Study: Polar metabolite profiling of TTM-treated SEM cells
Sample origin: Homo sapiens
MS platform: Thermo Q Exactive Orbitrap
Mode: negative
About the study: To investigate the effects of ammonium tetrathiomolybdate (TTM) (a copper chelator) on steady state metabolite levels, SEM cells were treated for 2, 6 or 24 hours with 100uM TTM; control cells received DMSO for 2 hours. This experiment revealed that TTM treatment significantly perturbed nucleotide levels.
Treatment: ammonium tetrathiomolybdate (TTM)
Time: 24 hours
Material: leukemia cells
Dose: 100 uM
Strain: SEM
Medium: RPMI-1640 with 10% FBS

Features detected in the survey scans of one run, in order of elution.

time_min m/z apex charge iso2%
8.88 381.067 2.9e5 - -
8.88 587.109 2.6e5 - -
8.88 481.080 2.3e5 - -
8.92 369.084 1.6e6 - -
8.92 427.089 3.0e5 - -
8.92 227.201 2.7e5 - -
8.94 165.034 3.0e6 - -
8.94 195.051 2.5e6 - -
8.94 346.055 1.8e6 - -
8.94 153.019 1.1e6 - -
8.94 383.083 8.0e5 - -
8.94 199.170 5.5e5 - -
8.94 251.077 4.4e5 - -
8.94 353.089 2.9e5 - -
8.96 540.052 6.6e5 - -
8.96 354.104 4.3e5 - -
8.96 128.010 3.2e5 - -
8.96 273.092 3.1e5 - -
8.96 181.991 2.9e5 - -
8.96 423.114 2.6e5 - -
8.98 195.810 3.3e6 - -
8.98 426.937 2.8e6 - -
8.98 199.805 2.2e6 - -
8.98 259.984 1.7e6 - -
8.98 465.068 1.5e6 - -
8.98 662.102 1.4e6 1 -
8.98 325.023 1.1e6 - -
8.98 436.077 9.9e5 - -
8.98 293.068 8.1e5 - -
8.98 312.036 4.5e5 - -
8.98 438.077 4.3e5 - -
8.98 110.991 3.5e5 - -
8.98 193.007 3.1e5 - -
8.98 304.060 2.8e5 - -
8.98 435.077 2.1e5 - -
9.00 523.110 7.2e5 - -
9.00 237.003 3.5e5 - -
9.02 118.051 2.7e6 - -
9.02 391.080 1.0e6 1 -
9.02 363.093 8.9e5 - -
